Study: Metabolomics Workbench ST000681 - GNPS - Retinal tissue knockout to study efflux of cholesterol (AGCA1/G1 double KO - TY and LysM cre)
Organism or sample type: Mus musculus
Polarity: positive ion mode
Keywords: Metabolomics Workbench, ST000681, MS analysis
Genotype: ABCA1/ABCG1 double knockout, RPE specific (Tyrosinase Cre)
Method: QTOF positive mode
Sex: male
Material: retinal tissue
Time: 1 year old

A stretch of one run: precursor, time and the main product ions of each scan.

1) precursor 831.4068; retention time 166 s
strong (>30%): 553.256
medium (5-30%): 309.281 619.382 784.576
weak (<5%): 831.401

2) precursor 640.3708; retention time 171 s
strong (>30%): 301.143 383.332 640.378
medium (5-30%): 102.130 265.254 339.291 357.299 383.253
weak (<5%): 247.244 337.216 365.342 374.322 383.141 383.213

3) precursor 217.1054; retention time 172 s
strong (>30%): 149.025
medium (5-30%): 71.048 116.985 205.168 217.106
weak (<5%): 121.032 137.058 176.019

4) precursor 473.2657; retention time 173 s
strong (>30%): 294.315 301.141 358.366 466.330 473.265
medium (5-30%): 59.062 298.273 312.325 341.095 358.295 448.319 466.418
weak (<5%): 88.111 239.150 313.137 337.231 341.304 392.290

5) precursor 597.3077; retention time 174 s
strong (>30%): 539.255 597.308
medium (5-30%): 59.063 159.080 483.192
weak (<5%): 175.016 231.077 455.137 466.330 473.265 539.389

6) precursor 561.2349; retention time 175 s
strong (>30%): 561.240
medium (5-30%): 311.295 370.370
weak (<5%): 353.342 370.219 370.304

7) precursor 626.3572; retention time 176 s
strong (>30%): 561.236 626.362
medium (5-30%): 88.113 370.373
weak (<5%): 311.296 561.400 561.427

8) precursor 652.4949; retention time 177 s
strong (>30%): 309.280 626.362 652.500
medium (5-30%): 561.240 635.476

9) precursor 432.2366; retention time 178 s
strong (>30%): 119.086 284.298 413.267 415.215
medium (5-30%): 135.081 247.057 281.140 382.246 382.295 413.322
weak (<5%): 301.153 365.232 369.293

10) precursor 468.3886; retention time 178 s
strong (>30%): 284.298 413.270 425.315 442.341 449.322 449.351
medium (5-30%): 175.135 283.174 301.135 327.287 365.223 382.249 382.281 382.311 413.325 415.203 415.225 425.342 432.239 432.350 442.272 449.274

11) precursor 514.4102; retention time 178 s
strong (>30%): 283.180 284.300 413.269 425.326 442.337 449.334 449.368 468.303 468.392 497.397
medium (5-30%): 125.026 382.300 413.324 415.211 415.225 425.201 425.302 432.351 450.335 468.346 468.422 479.388

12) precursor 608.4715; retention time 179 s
strong (>30%): 309.279 554.261 603.338 608.471
medium (5-30%): 301.143 435.172 591.449
weak (<5%): 133.087 559.409 579.289 603.447

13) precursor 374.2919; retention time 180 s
strong (>30%): 174.995 247.243 265.255 283.265 283.281 327.015 327.073 327.092 357.304 374.295
medium (5-30%): 59.063 149.129 152.059 153.066 163.150 233.043 251.043 327.150 327.172 327.203 327.277 339.305

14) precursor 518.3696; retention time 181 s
strong (>30%): 149.023 159.065 195.123 381.301 391.286
medium (5-30%): 167.032 248.166 250.177 266.174 279.158 327.078 365.312 391.330 391.349 397.209 397.270 397.300 408.312 408.360 441.318 501.330 501.358

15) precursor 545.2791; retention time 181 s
strong (>30%): 531.275
medium (5-30%): 119.086 183.042 229.004 263.127 397.202 411.181 435.171 545.277
weak (<5%): 133.065 307.119

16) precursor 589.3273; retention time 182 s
strong (>30%): 59.063 553.256 589.327
medium (5-30%): 435.173 531.274 569.231 569.401
weak (<5%): 419.182

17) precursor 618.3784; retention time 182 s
strong (>30%): 553.256 589.325
medium (5-30%): 88.113 531.271 569.232 569.403 618.382
weak (<5%): 419.184 435.167

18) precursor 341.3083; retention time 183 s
strong (>30%): 301.140
medium (5-30%): 59.063 149.023 313.141 313.276 317.124 337.221
weak (<5%): 205.087 337.153 337.202 337.258 337.336

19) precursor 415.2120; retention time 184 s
strong (>30%): 119.085 275.259 301.144 402.358 412.316
medium (5-30%): 174.147 269.250 337.208 366.256 366.274 377.333 395.261 395.270 395.308 395.340 398.324 402.321 412.284 412.379 412.451
weak (<5%): 59.066 225.151

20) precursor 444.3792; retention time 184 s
strong (>30%): 59.063 275.259 301.144 402.361
medium (5-30%): 328.219 341.308 346.230 348.311 366.264 377.339 385.323 395.274 395.357 402.391 412.311 412.330 412.397 412.462 415.215 415.271 415.290 427.384

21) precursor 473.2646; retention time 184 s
strong (>30%): 59.064 275.256 301.143 328.225 366.262 402.359 415.203 444.277 473.269
medium (5-30%): 269.245 346.233 384.253 384.325 402.395 412.292 412.316 412.334 412.453 415.243 415.284 415.315 444.382

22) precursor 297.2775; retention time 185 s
strong (>30%): 149.024 150.027 235.170
medium (5-30%): 179.104 205.085 206.089 280.169
weak (<5%): 121.027 122.034 137.131 196.144 218.121 235.132 261.266

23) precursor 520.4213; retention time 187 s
strong (>30%): 309.279 367.282
medium (5-30%): 405.356 476.380 503.394
weak (<5%): 422.381

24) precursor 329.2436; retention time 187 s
strong (>30%): 302.147 329.241
medium (5-30%): 302.306
weak (<5%): 98.986

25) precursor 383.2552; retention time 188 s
strong (>30%): 302.144 329.244 341.235 383.256
medium (5-30%): 301.141 302.304 323.230 329.191 329.295 359.247
weak (<5%): 176.989 250.996 253.005 294.201 325.290 329.006 329.156

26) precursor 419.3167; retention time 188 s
strong (>30%): 302.146 329.242 341.237 383.255 383.325
medium (5-30%): 301.144 302.300 329.193 329.306 359.248 383.222 419.313
weak (<5%): 149.025 157.107 302.316 323.234 329.174 329.284 359.271 401.303 401.366

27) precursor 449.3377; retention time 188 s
strong (>30%): 59.063 302.146 329.241 341.235 367.281 383.259 383.333 419.328
medium (5-30%): 104.992 301.141 302.303 323.223 329.168 329.188 329.290 359.245 364.262 389.256 389.275 419.166 419.212 419.278

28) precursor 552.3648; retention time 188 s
strong (>30%): 302.149 329.244 341.236 367.283 383.261 383.333 449.338
medium (5-30%): 119.086 184.075 301.144 327.222 359.250 361.285 383.313 389.264 403.316 419.185 419.312 419.338 449.272 449.289 449.358

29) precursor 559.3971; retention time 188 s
strong (>30%): 329.243 341.238 367.286 383.254 383.327 419.340 449.291 552.418
medium (5-30%): 59.063 302.148 359.247 367.318 389.265 419.217 419.318 449.276 449.319 449.345 449.371 535.341 552.289 552.388

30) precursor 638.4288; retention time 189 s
strong (>30%): 219.175 597.402
medium (5-30%): 638.431
weak (<5%): 59.063 203.144 580.380
